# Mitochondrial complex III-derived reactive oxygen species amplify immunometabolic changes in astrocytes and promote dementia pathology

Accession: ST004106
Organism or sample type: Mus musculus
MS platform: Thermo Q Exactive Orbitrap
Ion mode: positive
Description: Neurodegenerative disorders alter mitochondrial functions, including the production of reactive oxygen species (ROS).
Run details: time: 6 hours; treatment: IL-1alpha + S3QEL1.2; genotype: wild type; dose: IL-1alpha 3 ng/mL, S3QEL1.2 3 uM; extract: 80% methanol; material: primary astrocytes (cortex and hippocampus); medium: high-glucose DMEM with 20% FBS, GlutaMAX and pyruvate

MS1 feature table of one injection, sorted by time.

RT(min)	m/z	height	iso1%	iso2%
12.20	155.118	4.2e4	-	-
12.20	836.615	3.9e4	-	-
12.22	422.035	3.1e5	13	-
12.22	338.076	2.3e5	-	-
12.22	652.052	1.1e5	-	-
12.22	450.018	9.6e4	-	-
12.22	351.040	9.1e4	-	-
12.22	415.122	8.6e4	-	-
12.22	381.150	8.0e4	-	-
12.22	184.083	3.8e4	-	-
12.24	405.009	2.3e5	-	-
12.24	749.107	1.1e5	-	-
12.24	296.097	4.3e4	-	-
12.26	203.048	2.3e5	-	-
12.26	293.097	2.1e5	-	-
12.26	262.038	1.4e5	-	-
12.26	250.038	4.6e4	-	-
12.26	411.160	4.6e4	-	-
12.28	706.065	3.9e5	17	-
12.28	221.077	2.6e5	-	-
12.28	349.054	1.5e5	-	-
12.28	389.131	1.1e5	-	-
12.28	248.088	1.1e5	-	-
12.28	253.008	1.1e5	-	-
12.28	184.048	5.2e4	-	-
12.28	171.005	4.8e4	-	-
12.28	202.107	4.5e4	-	-
12.28	469.105	4.5e4	-	-
12.28	481.884	4.3e4	-	-
12.28	188.092	4.1e4	-	-
12.28	150.055	4.0e4	-	-
12.28	127.050	3.6e4	-	-
12.30	292.102	4.2e5	-	-
12.30	231.026	3.9e5	-	-
12.30	274.092	3.7e5	13	-
12.30	459.902	2.3e5	-	-
12.30	127.039	1.8e5	-	-
12.30	194.032	1.5e5	-	-
12.30	137.046	1.4e5	-	-
12.30	247.047	1.3e5	-	-
12.30	248.053	1.2e5	-	-
12.30	241.049	9.2e4	-	-
12.30	97.028	8.3e4	-	-
12.30	140.070	7.6e4	-	-
12.30	160.060	4.4e4	-	-
12.30	230.042	4.3e4	-	-
12.30	194.048	4.3e4	-	-
12.30	233.042	4.1e4	-	-
12.30	352.949	3.6e4	-	-
12.32	182.081	2.0e5	-	-
12.32	300.983	2.0e5	-	-
12.32	192.021	1.2e5	-	-
12.32	514.837	1.2e5	-	-
12.32	256.927	7.9e4	-	-
12.32	150.079	7.6e4	-	-
12.32	122.027	5.4e4	-	-
12.32	248.032	4.6e4	-	-
12.32	156.065	4.3e4	-	-
12.32	152.082	3.6e4	-	-
12.32	156.042	3.6e4	-	-
12.32	136.022	3.3e4	-	-
12.32	340.080	3.2e4	-	-
12.34	348.070	8.7e4	-	-
12.34	181.037	7.0e4	-	-
12.34	136.076	6.5e4	-	-
12.34	187.000	5.7e4	-	-
12.34	523.997	5.1e4	-	-
12.34	241.227	3.7e4	-	-
12.34	250.047	3.7e4	-	-
12.36	353.920	4.3e5	-	-
12.36	294.938	3.1e5	-	-
12.36	392.914	2.7e5	-	-
12.36	409.941	2.5e5	-	-
12.36	507.918	2.2e5	-	-
12.36	311.964	2.2e5	-	-
12.36	490.891	1.5e5	-	-
12.36	588.868	1.3e5	-	-
12.36	266.966	1.2e5	-	-
12.36	703.871	1.0e5	-	-
12.36	203.007	9.2e4	-	-
12.36	801.847	8.9e4	-	-
12.36	192.044	8.3e4	-	-
12.36	337.893	7.4e4	-	-
12.36	686.844	7.3e4	-	-
12.36	899.825	6.6e4	-	-
12.36	341.003	6.0e4	-	-
12.36	192.018	5.0e4	-	-
12.36	997.802	4.6e4	-	-
12.36	322.992	4.1e4	-	-
12.36	198.965	3.2e4	-	-
12.36	378.849	3.1e4	-	-
12.36	784.820	3.1e4	-	-
12.38	213.987	2.2e5	-	-
12.38	620.799	1.9e5	-	-
12.38	605.894	1.5e5	-	-
12.38	475.843	7.0e4	-	-
12.38	120.966	6.3e4	-	-
12.38	244.033	4.9e4	-	-
12.38	142.015	3.4e4	-	-
12.38	633.786	3.1e4	-	-
